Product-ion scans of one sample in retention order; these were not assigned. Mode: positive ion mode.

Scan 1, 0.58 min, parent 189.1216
(84.0744, 5)
(86.0889, 96)
(86.1163, 8)
(87.0876, 15)
(94.9391, 3)
(102.0120, 6)
(106.9841, 7)
(110.0647, 7)
(132.0973, 100)
(133.1012, 7)
(143.1133, 80)
(144.1197, 9)
(144.1434, 4)
(157.0690, 5)
(159.9684, 5)
(171.1102, 7)
(173.1362, 7)
(189.1201, 21)

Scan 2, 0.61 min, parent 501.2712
(86.0891, 16)
(87.0496, 5)
(157.1315, 33)
(185.1262, 26)
(203.1005, 100)
(204.1019, 7)
(213.0836, 7)
(241.0814, 9)
(256.1312, 6)
(283.0916, 8)
(299.1729, 42)
(300.1184, 13)
(300.1695, 9)
(317.1475, 45)
(318.1527, 7)
(441.2090, 7)
(484.2447, 9)
(501.2712, 10)

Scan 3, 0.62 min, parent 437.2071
(86.0905, 3)
(105.0657, 4)
(119.0419, 2)
(120.0751, 7)
(122.0911, 3)
(136.0711, 42)
(137.0872, 2)
(201.1203, 10)
(203.1010, 100)
(204.0973, 3)
(207.1125, 18)
(208.1144, 3)
(235.1038, 7)
(275.0895, 2)
(277.0998, 2)
(322.1810, 3)
(336.1613, 2)
(437.2074, 4)

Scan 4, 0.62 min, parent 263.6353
(84.0366, 100)
(85.0392, 19)
(86.0882, 38)
(102.0511, 10)
(110.0657, 89)
(111.0647, 11)
(113.0654, 9)
(119.0374, 8)
(124.0350, 10)
(143.1137, 12)
(157.1302, 18)
(171.1113, 10)
(185.1219, 10)
(199.1088, 8)
(210.1065, 11)
(227.1124, 73)
(244.1688, 23)
(251.1504, 11)

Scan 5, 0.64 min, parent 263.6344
(83.0509, 8)
(84.0364, 100)
(84.0725, 10)
(85.0413, 11)
(86.0884, 46)
(90.0474, 8)
(102.0514, 10)
(110.0649, 99)
(143.1165, 10)
(157.1305, 13)
(169.0607, 12)
(199.1114, 12)
(209.1017, 9)
(210.1083, 10)
(227.1112, 74)
(232.1174, 8)
(234.1289, 8)
(244.1645, 13)

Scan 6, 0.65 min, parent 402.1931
(84.0348, 29)
(84.0724, 100)
(102.0459, 29)
(116.0667, 15)
(129.0973, 27)
(130.0455, 34)
(148.0570, 92)
(187.1046, 17)
(213.1213, 13)
(217.0831, 16)
(235.0912, 81)
(258.1417, 17)
(279.1314, 24)
(332.1463, 36)
(344.1388, 14)
(355.1659, 16)
(373.1716, 22)
(393.1863, 26)

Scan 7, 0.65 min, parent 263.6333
(84.0368, 86)
(84.0745, 18)
(86.0883, 42)
(110.0648, 100)
(111.0636, 9)
(141.0641, 11)
(143.1146, 11)
(157.1303, 37)
(166.0569, 9)
(169.0587, 20)
(170.0537, 10)
(195.1072, 12)
(199.1109, 13)
(210.1067, 20)
(219.1120, 11)
(227.1133, 66)
(245.1367, 9)
(247.1027, 8)

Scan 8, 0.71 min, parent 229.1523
(85.0306, 7)
(86.0888, 20)
(113.0287, 3)
(113.1006, 5)
(116.0635, 23)
(141.0974, 24)
(169.0933, 13)
(211.1051, 100)
(212.1091, 9)
(213.1097, 3)
(229.1522, 85)

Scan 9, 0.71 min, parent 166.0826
(93.0632, 5)
(103.0470, 7)
(107.0365, 2)
(120.0743, 100)
(121.0781, 14)
(128.9323, 3)
(131.0417, 3)
(149.0539, 4)
(166.0827, 16)

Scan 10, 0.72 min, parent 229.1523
(85.0339, 2)
(86.0885, 28)
(102.0843, 2)
(113.0284, 3)
(113.1010, 4)
(116.0656, 35)
(122.0634, 1)
(129.0937, 1)
(141.0973, 15)
(142.1022, 2)
(147.1116, 2)
(169.0927, 11)
(170.0941, 1)
(183.1467, 3)
(204.9638, 2)
(211.1048, 63)
(212.1055, 3)
(229.1527, 100)

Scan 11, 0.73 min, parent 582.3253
(84.0354, 1)
(84.0728, 7)
(129.0619, 2)
(129.0964, 30)
(130.0981, 2)
(195.1093, 1)
(212.1011, 1)
(215.1363, 10)
(216.1390, 1)
(240.0968, 1)
(240.1314, 4)
(343.2353, 1)
(351.1658, 1)
(368.1925, 5)
(369.1945, 1)
(465.2421, 1)
(564.3130, 1)
(582.3254, 100)

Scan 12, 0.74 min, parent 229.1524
(84.0705, 7)
(85.0303, 4)
(86.0886, 67)
(87.0918, 7)
(110.0638, 4)
(113.0274, 5)
(113.1003, 18)
(116.0649, 82)
(129.0929, 5)
(141.0966, 16)
(155.1088, 6)
(158.0089, 4)
(163.9424, 4)
(169.0916, 9)
(181.0935, 4)
(182.0984, 7)
(211.1060, 31)
(229.1529, 100)

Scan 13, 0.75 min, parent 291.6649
(84.0364, 100)
(84.0724, 55)
(116.0627, 6)
(118.0804, 44)
(120.0749, 36)
(129.0736, 12)
(129.0968, 99)
(139.0820, 10)
(169.1336, 12)
(191.1142, 15)
(195.0754, 6)
(211.1128, 7)
(212.0978, 11)
(215.1386, 41)
(223.1047, 7)
(240.1284, 19)
(260.1488, 43)
(283.1487, 28)

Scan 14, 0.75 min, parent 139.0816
(82.0578, 1)
(83.0532, 1)
(94.0564, 1)
(96.0594, 1)
(105.0354, 1)
(107.0596, 2)
(108.0612, 5)
(109.0694, 22)
(110.0757, 2)
(111.0347, 1)
(119.0545, 1)
(120.0625, 1)
(121.0692, 48)
(122.0502, 1)
(122.0743, 4)
(124.0592, 1)
(139.0811, 100)

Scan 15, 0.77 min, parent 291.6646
(84.0359, 90)
(84.0728, 32)
(86.0893, 29)
(118.0795, 18)
(120.0751, 54)
(129.0606, 14)
(129.0966, 100)
(130.1009, 11)
(191.1116, 33)
(215.1338, 31)
(216.1360, 10)
(219.1103, 18)
(223.1062, 19)
(240.1347, 22)
(247.1043, 16)
(254.1424, 12)
(260.1521, 27)
(283.1491, 19)

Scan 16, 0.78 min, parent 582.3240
(84.0364, 3)
(84.0732, 7)
(129.0610, 4)
(129.0964, 32)
(130.0999, 1)
(167.0806, 1)
(195.0698, 1)
(215.1358, 9)
(216.1416, 1)
(223.0709, 2)
(240.0989, 2)
(240.1344, 4)
(254.1442, 1)
(343.2333, 1)
(351.1617, 2)
(368.1914, 4)
(564.3114, 1)
(582.3237, 100)

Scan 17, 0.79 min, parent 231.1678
(86.0888, 100)
(87.0934, 9)
(92.0494, 3)
(110.0642, 3)
(116.0646, 4)
(117.0709, 9)
(118.0721, 3)
(130.0610, 4)
(132.0934, 4)
(133.0392, 3)
(166.0094, 4)
(181.0959, 3)
(185.0756, 3)
(185.1604, 11)
(187.1163, 4)
(213.1586, 3)
(221.0993, 9)
(231.1682, 30)

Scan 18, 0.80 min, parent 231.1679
(86.0880, 100)
(87.0898, 32)
(88.0959, 13)
(110.0657, 10)
(116.0636, 12)
(117.0740, 18)
(122.0619, 6)
(129.0879, 11)
(132.0981, 12)
(133.0606, 8)
(155.1098, 6)
(169.0754, 9)
(184.1147, 20)
(185.1585, 13)
(193.1322, 6)
(197.0675, 6)
(212.1179, 16)
(213.0895, 9)

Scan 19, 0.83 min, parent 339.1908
(86.0879, 3)
(110.0643, 6)
(115.0480, 3)
(118.0595, 13)
(132.0758, 5)
(143.0670, 5)
(144.0759, 7)
(146.0547, 30)
(147.0604, 4)
(159.0875, 7)
(170.0549, 3)
(188.0673, 100)
(189.0708, 14)
(205.0945, 44)
(206.0953, 5)
(227.1002, 4)
(244.1252, 6)
(266.1234, 3)

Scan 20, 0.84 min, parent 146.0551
(91.0460, 18)
(92.0468, 2)
(117.0495, 8)
(118.0586, 87)
(119.0601, 2)
(146.0546, 100)

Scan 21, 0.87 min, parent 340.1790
(84.0357, 11)
(86.0890, 13)
(110.0645, 100)
(130.0444, 12)
(146.0544, 22)
(147.0714, 25)
(155.0882, 36)
(186.0824, 8)
(188.0666, 61)
(205.0939, 23)
(227.0985, 23)
(244.1278, 58)
(249.0953, 21)
(260.1141, 9)
(266.1234, 34)
(288.1099, 11)
(305.1341, 24)
(323.1458, 24)

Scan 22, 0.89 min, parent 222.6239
(84.0360, 96)
(86.0890, 32)
(109.0596, 5)
(110.0614, 7)
(115.0810, 18)
(120.0721, 7)
(130.0444, 100)
(131.0450, 9)
(136.0820, 6)
(145.0959, 5)
(147.1010, 7)
(166.1204, 16)
(173.1242, 37)
(174.1286, 7)
(181.0935, 5)
(193.1098, 5)
(201.1160, 14)
(212.0542, 6)

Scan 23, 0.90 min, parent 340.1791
(84.0366, 12)
(86.0882, 23)
(101.0641, 11)
(110.0651, 100)
(130.0440, 19)
(147.0705, 38)
(155.0877, 48)
(176.0791, 10)
(186.0846, 10)
(188.0658, 11)
(227.0999, 43)
(244.1278, 77)
(245.1309, 10)
(249.0980, 11)
(266.1219, 48)
(288.1084, 21)
(305.1346, 21)
(323.1445, 45)

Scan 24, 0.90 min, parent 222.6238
(84.0366, 59)
(85.0413, 7)
(86.0901, 11)
(87.0490, 6)
(101.0631, 12)
(115.0807, 16)
(120.0775, 6)
(121.0973, 6)
(124.0311, 6)
(128.0961, 6)
(130.0430, 100)
(131.0719, 10)
(166.1191, 13)
(173.1241, 50)
(174.1195, 8)
(177.1086, 7)
(186.0824, 7)
(201.1213, 25)

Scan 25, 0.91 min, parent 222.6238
(84.0363, 88)
(86.0878, 22)
(111.0479, 6)
(115.0785, 6)
(123.1107, 5)
(130.0424, 100)
(131.0434, 5)
(136.0929, 16)
(148.0559, 9)
(173.1255, 44)
(178.1298, 6)
(181.0899, 8)
(183.1444, 5)
(200.9590, 5)
(201.1279, 14)
(202.8022, 6)
(204.1043, 5)
(207.1520, 8)

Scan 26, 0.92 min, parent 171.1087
(75.0473, 5)
(86.0858, 44)
(97.0511, 12)
(98.0898, 8)
(113.9444, 4)
(114.0812, 11)
(115.0832, 6)
(126.0867, 17)
(141.9672, 5)
(143.0621, 5)
(143.1116, 5)
(144.0711, 4)
(154.0769, 10)
(171.1083, 100)

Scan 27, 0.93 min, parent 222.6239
(84.0363, 100)
(86.0887, 45)
(115.0776, 9)
(126.0778, 7)
(127.0820, 8)
(130.0443, 98)
(131.0497, 17)
(132.0491, 10)
(146.9921, 9)
(147.0838, 9)
(153.0579, 7)
(165.0704, 8)
(166.1179, 15)
(173.1240, 30)
(174.1279, 9)
(190.0866, 9)
(201.1196, 23)
(201.9433, 7)

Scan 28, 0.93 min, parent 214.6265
(84.0360, 100)
(84.9523, 6)
(85.0407, 17)
(86.0903, 24)
(100.0322, 9)
(115.0804, 47)
(128.0899, 16)
(130.0442, 99)
(151.9358, 9)
(157.1288, 43)
(158.0661, 9)
(168.0973, 9)
(173.1263, 7)
(176.9305, 9)
(185.1273, 25)
(186.1238, 6)
(187.0540, 7)
(195.1056, 6)

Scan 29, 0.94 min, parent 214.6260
(84.0367, 100)
(86.0892, 68)
(101.0653, 11)
(115.0806, 31)
(126.0506, 7)
(128.0946, 12)
(130.0444, 97)
(131.0527, 7)
(141.0977, 6)
(143.9896, 6)
(147.0726, 7)
(157.1278, 48)
(168.0942, 6)
(169.1299, 10)
(177.1054, 7)
(183.1108, 10)
(185.1251, 25)
(213.1241, 9)

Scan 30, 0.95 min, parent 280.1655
(84.0752, 12)
(86.0884, 100)
(104.0438, 8)
(129.0999, 7)
(130.0805, 30)
(141.0963, 24)
(147.1104, 20)
(157.1327, 8)
(160.0806, 8)
(169.1246, 15)
(175.0588, 8)
(175.0815, 13)
(203.9370, 7)
(209.1336, 7)
(217.1361, 19)
(219.1319, 14)
(227.1258, 10)
(244.1631, 71)

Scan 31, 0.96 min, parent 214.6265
(84.0356, 94)
(84.9472, 8)
(85.0376, 20)
(86.0881, 41)
(98.0530, 8)
(102.0483, 11)
(102.9617, 8)
(109.0693, 7)
(110.0636, 20)
(115.0800, 32)
(130.0429, 100)
(157.1282, 36)
(166.1183, 15)
(167.1270, 10)
(168.0974, 9)
(169.1945, 8)
(185.1264, 43)
(213.1232, 9)

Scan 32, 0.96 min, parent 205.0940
(115.0464, 4)
(117.0504, 3)
(118.0586, 14)
(130.0588, 4)
(132.0732, 7)
(140.0464, 2)
(142.0581, 5)
(143.0671, 5)
(144.0752, 16)
(146.0556, 31)
(147.0606, 3)
(159.0867, 6)
(160.0876, 2)
(170.0536, 2)
(171.0578, 2)
(188.0682, 100)
(189.0679, 9)
(205.0928, 6)

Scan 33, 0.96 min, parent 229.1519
(84.0385, 6)
(84.0754, 5)
(85.0595, 4)
(86.0889, 46)
(87.0913, 6)
(115.0828, 7)
(116.0643, 100)
(116.1018, 6)
(117.0653, 14)
(130.0804, 7)
(130.9994, 5)
(141.0894, 5)
(164.1156, 5)
(177.9702, 4)
(181.0873, 11)
(183.9522, 5)
(186.9654, 5)
(229.1542, 25)

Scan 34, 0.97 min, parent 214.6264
(84.0361, 54)
(86.0889, 17)
(102.0493, 8)
(108.0647, 4)
(110.0657, 5)
(115.0800, 17)
(117.0683, 4)
(130.0444, 100)
(131.0442, 5)
(140.1408, 4)
(147.0747, 4)
(150.1015, 6)
(157.1298, 39)
(168.0969, 7)
(185.1262, 15)
(186.1261, 4)
(187.1186, 6)
(213.1171, 20)

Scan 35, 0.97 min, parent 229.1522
(83.0711, 8)
(84.0410, 4)
(86.0887, 55)
(105.0664, 4)
(113.1024, 10)
(116.0650, 100)
(117.0544, 9)
(156.0735, 5)
(168.0761, 5)
(181.0926, 4)
(185.1609, 5)
(202.0842, 5)
(205.0377, 4)
(211.0978, 5)
(212.1078, 9)
(213.1625, 5)
(227.1738, 3)
(229.1510, 36)

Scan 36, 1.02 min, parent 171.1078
(84.0725, 1)
(86.0895, 8)
(87.0460, 5)
(98.0898, 2)
(114.0834, 10)
(115.0426, 5)
(125.9023, 1)
(126.0846, 18)
(127.0889, 2)
(130.0015, 1)
(138.9616, 1)
(142.0753, 2)
(143.1147, 5)
(146.9536, 2)
(153.0165, 1)
(157.0329, 1)
(165.0048, 1)
(171.1082, 100)

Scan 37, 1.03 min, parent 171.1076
(75.0479, 2)
(84.9518, 2)
(86.0875, 12)
(97.0449, 1)
(97.0581, 3)
(112.0283, 2)
(112.0999, 1)
(114.0850, 7)
(115.0434, 2)
(115.1221, 1)
(126.0846, 12)
(127.0873, 1)
(143.1203, 3)
(149.9350, 1)
(150.0089, 1)
(165.0951, 2)
(168.0619, 1)
(171.1073, 100)

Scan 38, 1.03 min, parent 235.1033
(85.0212, 6)
(86.0962, 6)
(87.0476, 5)
(91.0458, 9)
(117.0636, 5)
(120.0740, 100)
(121.0782, 11)
(121.9658, 6)
(130.0701, 5)
(145.0525, 6)
(160.0606, 6)
(162.0881, 9)
(166.0522, 5)
(174.1039, 6)
(198.0481, 5)
(206.0853, 5)
(207.1093, 46)
(235.1050, 56)

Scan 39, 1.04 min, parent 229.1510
(86.0873, 45)
(110.0623, 8)
(116.0633, 100)
(128.9416, 11)
(129.0880, 11)
(130.0604, 7)
(141.1080, 9)
(145.9247, 6)
(146.9784, 6)
(157.0739, 8)
(162.0403, 6)
(163.9304, 7)
(183.1094, 7)
(210.1246, 15)
(211.1131, 9)
(212.9895, 7)
(215.0988, 9)
(229.1528, 29)

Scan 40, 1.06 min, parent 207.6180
(84.0364, 82)
(85.0412, 7)
(86.0868, 19)
(87.0861, 7)
(101.0635, 11)
(115.0777, 25)
(120.0766, 13)
(130.0441, 100)
(143.1122, 62)
(144.1127, 8)
(147.0679, 15)
(152.1035, 9)
(153.1367, 7)
(170.0690, 8)
(171.1096, 24)
(176.1022, 18)
(181.0952, 9)
(189.0746, 18)

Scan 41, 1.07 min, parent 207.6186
(75.0453, 6)
(84.0364, 63)
(84.9511, 6)
(85.0403, 7)
(86.0874, 37)
(101.0663, 11)
(102.0449, 5)
(103.0477, 5)
(115.0805, 13)
(130.0450, 100)
(143.1134, 34)
(144.1156, 6)
(147.0718, 8)
(147.0990, 5)
(166.1172, 5)
(171.1104, 10)
(184.9433, 5)
(189.0720, 8)

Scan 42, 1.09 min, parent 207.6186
(83.0509, 4)
(84.0361, 100)
(86.0887, 35)
(95.0571, 4)
(102.0483, 10)
(115.0798, 17)
(120.0742, 5)
(121.0801, 12)
(130.0443, 79)
(131.0477, 6)
(143.1133, 35)
(146.0540, 6)
(147.0630, 5)
(166.1182, 7)
(171.0999, 6)
(181.0953, 6)
(183.1508, 4)
(189.0695, 13)

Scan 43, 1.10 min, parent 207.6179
(84.0364, 73)
(85.0416, 7)
(86.0883, 35)
(102.0485, 15)
(115.0809, 35)
(116.0786, 6)
(121.0869, 5)
(130.0450, 100)
(132.0520, 4)
(143.1142, 34)
(144.1164, 6)
(147.0707, 12)
(154.0822, 4)
(171.1075, 21)
(172.1138, 5)
(181.0887, 5)
(189.0694, 12)
(199.1024, 11)

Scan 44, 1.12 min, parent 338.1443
(84.0367, 100)
(102.0475, 38)
(116.0632, 16)
(130.0445, 46)
(148.0553, 75)
(157.0917, 18)
(167.0778, 11)
(181.0563, 17)
(185.0887, 23)
(199.0661, 36)
(199.1087, 11)
(217.0790, 28)
(227.0665, 15)
(235.0912, 24)
(245.0733, 62)
(298.1385, 25)
(311.1266, 19)
(320.1405, 10)

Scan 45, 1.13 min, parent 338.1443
(84.0371, 100)
(84.0748, 12)
(102.0469, 36)
(110.0631, 19)
(120.0758, 19)
(130.0432, 48)
(131.0451, 12)
(148.0549, 71)
(157.0961, 15)
(180.0692, 13)
(185.0904, 15)
(199.0696, 37)
(207.1049, 14)
(217.0819, 21)
(227.0655, 33)
(235.0935, 16)
(245.0733, 48)
(298.1455, 18)

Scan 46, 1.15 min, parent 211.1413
(86.0887, 10)
(98.0523, 11)
(114.0844, 16)
(129.1009, 5)
(137.0694, 5)
(138.1219, 5)
(149.9370, 2)
(154.0690, 7)
(155.0724, 8)
(155.1479, 4)
(167.1106, 4)
(167.1491, 5)
(177.0199, 4)
(183.1478, 5)
(188.9168, 4)
(197.9708, 3)
(205.0112, 3)
(211.1431, 100)

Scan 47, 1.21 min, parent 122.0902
(79.0473, 5)
(103.0462, 9)
(105.0362, 4)
(105.0629, 100)
(106.0642, 11)
(114.9355, 2)
(122.0889, 31)

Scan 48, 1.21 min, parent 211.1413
(84.9576, 4)
(86.0948, 10)
(113.1047, 4)
(114.0857, 19)
(129.0953, 5)
(137.1032, 4)
(138.1198, 5)
(140.1000, 5)
(153.0626, 3)
(154.0703, 11)
(155.0753, 3)
(156.0725, 3)
(165.0091, 6)
(169.0954, 4)
(171.1126, 3)
(181.0592, 4)
(183.1446, 23)
(211.1407, 100)

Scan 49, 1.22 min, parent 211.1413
(84.9517, 3)
(86.0863, 7)
(87.0347, 4)
(88.0197, 4)
(91.0448, 3)
(98.0451, 3)
(114.0858, 4)
(120.0787, 6)
(130.0555, 3)
(139.1292, 5)
(154.0665, 6)
(155.1486, 5)
(176.9780, 3)
(182.1331, 4)
(183.1443, 16)
(189.0815, 3)
(194.0814, 4)
(211.1418, 100)

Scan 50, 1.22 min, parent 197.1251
(83.0511, 7)
(85.0734, 3)
(93.0600, 6)
(100.0695, 5)
(113.0635, 3)
(114.0778, 3)
(124.1067, 10)
(139.0437, 3)
(139.9774, 4)
(140.9998, 4)
(141.1328, 3)
(155.0568, 4)
(160.0805, 6)
(169.1332, 18)
(176.0123, 5)
(181.1240, 5)
(186.1245, 6)
(197.1262, 100)

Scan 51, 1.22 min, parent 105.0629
(79.0456, 12)
(103.0459, 12)
(105.0634, 100)

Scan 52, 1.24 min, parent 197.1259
(80.0447, 3)
(98.0530, 4)
(100.0739, 4)
(110.0649, 3)
(116.0591, 3)
(124.1073, 6)
(132.9695, 3)
(144.0357, 5)
(153.0662, 4)
(154.0715, 9)
(156.0748, 4)
(168.9232, 4)
(169.1326, 10)
(170.1374, 3)
(173.9986, 3)
(178.0711, 6)
(178.1341, 3)
(197.1245, 100)

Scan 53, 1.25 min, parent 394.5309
(84.0373, 52)
(84.0713, 47)
(102.0481, 100)
(110.0655, 58)
(120.0760, 23)
(129.0982, 20)
(130.0434, 99)
(148.0568, 75)
(166.0504, 17)
(187.0996, 23)
(199.0683, 19)
(223.1552, 44)
(251.1290, 17)
(309.1873, 18)
(361.1917, 21)
(367.1914, 31)
(375.2140, 20)
(376.1884, 62)

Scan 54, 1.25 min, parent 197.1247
(107.0424, 8)
(114.9604, 9)
(124.1048, 5)
(126.0485, 7)
(129.0949, 7)
(142.1301, 5)
(154.0682, 11)
(154.0932, 4)
(157.0347, 3)
(157.9984, 6)
(161.1007, 4)
(169.1252, 5)
(174.9806, 7)
(187.9434, 4)
(192.9797, 4)
(197.1248, 100)

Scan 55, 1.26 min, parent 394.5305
(84.0372, 29)
(102.0477, 52)
(110.0663, 51)
(130.0441, 49)
(148.0536, 100)
(178.1299, 27)
(185.0884, 16)
(217.0724, 18)
(219.1385, 23)
(223.1576, 23)
(235.0923, 25)
(245.1337, 36)
(251.1428, 22)
(274.8190, 18)
(330.1767, 28)
(361.1948, 19)
(376.1913, 32)
(376.6882, 20)

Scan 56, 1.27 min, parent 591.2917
(110.0621, 33)
(129.0916, 13)
(157.0901, 12)
(185.0921, 20)
(223.1508, 49)
(235.0847, 9)
(245.1257, 11)
(251.1408, 10)
(266.1447, 11)
(316.1391, 10)
(332.1424, 51)
(333.1465, 8)
(386.2056, 9)
(474.2510, 11)
(517.7693, 9)
(518.2652, 21)
(582.2894, 11)
(591.2932, 100)

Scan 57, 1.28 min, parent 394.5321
(84.0377, 78)
(84.0716, 37)
(102.0484, 100)
(110.0650, 70)
(120.0748, 55)
(129.0988, 46)
(130.0448, 75)
(148.0560, 88)
(187.1031, 47)
(219.1423, 32)
(223.1515, 56)
(235.0918, 48)
(251.1504, 35)
(330.1802, 32)
(361.1978, 27)
(367.2013, 27)
(376.1880, 96)
(376.6982, 47)

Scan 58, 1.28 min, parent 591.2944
(110.0651, 39)
(116.0647, 8)
(129.0962, 19)
(157.0853, 7)
(167.0865, 7)
(178.1262, 14)
(201.1288, 10)
(223.1505, 14)
(235.0941, 16)
(244.1306, 6)
(251.1455, 23)
(270.0974, 7)
(332.1466, 45)
(333.1519, 14)
(361.2038, 7)
(413.6779, 6)
(474.2442, 6)
(591.2966, 100)

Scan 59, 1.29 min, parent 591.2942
(84.0727, 11)
(86.0852, 13)
(102.0480, 13)
(110.0632, 30)
(129.0962, 6)
(178.1268, 7)
(223.1530, 28)
(235.0901, 13)
(239.1530, 8)
(240.1390, 7)
(245.0707, 8)
(251.1508, 16)
(332.1449, 32)
(333.1471, 15)
(361.2019, 6)
(425.2143, 6)
(426.2286, 6)
(591.2938, 100)

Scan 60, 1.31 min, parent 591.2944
(110.0660, 9)
(124.0766, 3)
(129.0973, 3)
(131.1146, 2)
(148.0572, 3)
(178.1307, 6)
(185.0920, 5)
(223.1515, 8)
(251.1469, 11)
(332.1449, 28)
(333.1494, 3)
(468.2281, 3)
(468.7253, 3)
(474.2530, 8)
(474.7543, 4)
(518.7634, 3)
(582.2788, 5)
(591.2949, 100)

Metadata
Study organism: Homo sapiens
Acquired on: maXis
Study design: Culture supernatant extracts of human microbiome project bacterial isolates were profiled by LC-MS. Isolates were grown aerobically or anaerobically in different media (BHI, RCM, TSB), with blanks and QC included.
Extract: SPE, 100% methanol elution
Strain: Actinomyces odontolyticus F0309
Material: culture supernatant
Setting: aerobic
Method: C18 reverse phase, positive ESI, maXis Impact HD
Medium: tryptic soy broth
Project: HMP cultures full set
